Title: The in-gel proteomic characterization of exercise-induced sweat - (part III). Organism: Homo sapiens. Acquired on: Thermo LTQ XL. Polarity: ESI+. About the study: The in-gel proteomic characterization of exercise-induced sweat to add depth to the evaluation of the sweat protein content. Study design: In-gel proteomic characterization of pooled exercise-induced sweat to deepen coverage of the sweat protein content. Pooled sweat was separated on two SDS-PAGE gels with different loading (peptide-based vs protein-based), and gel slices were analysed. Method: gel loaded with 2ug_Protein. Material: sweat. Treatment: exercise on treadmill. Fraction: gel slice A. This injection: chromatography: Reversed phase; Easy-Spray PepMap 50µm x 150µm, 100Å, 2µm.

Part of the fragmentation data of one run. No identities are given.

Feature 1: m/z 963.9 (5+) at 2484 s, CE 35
604.2	6
653.5	5
746.4	7
747.4	5
903.4	37
911.1	6
911.9	5
937.9	4
945.8	5
946.8	5
1076.5	5
1147.8	14
1152.2	27
1154.7	5
1171.4	5
1172.4	7
1203.9	100
1204.6	56
1242.2	5
1308.8	6

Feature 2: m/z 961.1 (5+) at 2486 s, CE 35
746.7	13
903.0	23
903.6	20
911.3	15
938.1	12
939.4	7
943.3	8
1027.6	19
1076.4	7
1084.1	7
1119.7	15
1123.2	7
1139.6	9
1143.9	17
1144.7	10
1147.5	9
1148.5	37
1151.5	13
1176.5	9
1203.6	40
1204.2	100
1303.8	7

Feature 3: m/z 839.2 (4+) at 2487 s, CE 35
758.5	94
759.4	15
765.0	23
770.2	19
770.8	81
808.0	24
808.7	34
817.4	14
821.3	26
822.1	29
825.5	31
826.2	100
827.3	16
860.5	48
896.5	24
956.3	16
1008.9	18
1016.9	25
1073.7	22
1200.3	16
1255.8	13
1299.0	27

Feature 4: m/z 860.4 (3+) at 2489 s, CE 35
639.4	6
656.4	4
724.5	4
752.4	12
759.7	16
769.4	12
842.3	11
843.2	7
897.1	7
906.1	100
906.7	92
962.8	25
1169.6	6

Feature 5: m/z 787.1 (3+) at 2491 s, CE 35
474.3	29
613.0	25
660.4	39
661.6	22
673.3	29
742.8	25
746.5	36
756.0	34
768.7	21
769.4	64
770.5	29
775.4	38
851.1	24
907.9	19
916.6	18
943.3	32
1041.7	50
1079.7	17
1088.4	74
1107.3	100
1135.7	26
1339.7	17

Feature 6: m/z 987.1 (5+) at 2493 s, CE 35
911.3	10
927.9	19
932.3	70
956.9	6
960.5	6
967.8	24
968.7	6
969.7	7
994.2	8
1013.6	11
1051.2	11
1076.4	7
1079.9	21
1080.6	18
1112.9	6
1113.6	8
1124.8	6
1189.6	8
1201.0	10
1207.5	16
1236.8	11
1242.7	100

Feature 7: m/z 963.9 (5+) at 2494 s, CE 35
604.1	6
653.6	7
744.2	5
746.5	6
903.3	22
911.3	8
941.7	5
946.6	6
1074.5	5
1076.5	4
1143.2	7
1147.7	12
1152.0	18
1171.7	6
1176.7	6
1203.3	7
1204.0	100
1270.5	5
1308.6	8

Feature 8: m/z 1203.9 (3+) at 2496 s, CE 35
1105.6	33
1111.7	52
1146.9	35
1171.0	38
1175.2	38
1183.0	34
1185.7	46
1186.6	56
1188.9	34
1289.1	41
1361.1	43
1404.3	44
1405.1	45
1461.7	87
1462.4	38
1518.7	54
1553.5	38
1561.3	61
1562.0	100
1562.8	47
1611.1	77
1612.0	39

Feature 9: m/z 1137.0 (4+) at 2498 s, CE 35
1079.8	19
1084.2	30
1104.1	17
1109.1	17
1113.6	41
1114.4	12
1118.7	19
1119.6	14
1218.4	15
1241.8	14
1242.5	11
1265.6	16
1319.5	25
1352.5	25
1353.3	31
1407.2	23
1426.0	30
1439.2	12
1445.1	100
1445.8	50
1669.8	54
1670.4	30

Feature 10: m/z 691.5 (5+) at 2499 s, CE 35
644.9	5
648.0	6
651.3	14
655.1	8
656.4	8
669.7	4
671.2	8
673.3	32
674.4	17
679.5	5
682.4	5
727.6	10
752.0	14
756.0	14
789.2	8
796.9	16
812.8	6
813.7	5
818.5	100
819.9	5
836.4	11
931.4	5

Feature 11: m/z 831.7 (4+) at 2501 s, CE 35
596.7	21
605.7	24
653.5	19
758.6	42
759.7	30
760.7	22
773.1	41
780.1	22
780.9	22
798.3	23
814.5	18
815.8	23
816.8	31
818.0	29
818.8	92
881.9	22
947.8	18
1001.8	100
1058.1	27
1058.9	19
1069.3	22
1284.4	20

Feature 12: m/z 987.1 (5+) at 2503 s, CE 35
848.1	6
911.0	8
927.9	12
932.3	70
933.4	5
967.8	19
968.6	4
975.6	5
1007.6	5
1013.7	13
1051.3	11
1074.4	7
1080.2	31
1113.3	12
1124.7	5
1189.5	7
1190.6	7
1207.5	19
1208.5	5
1236.5	7
1237.3	7
1242.7	100
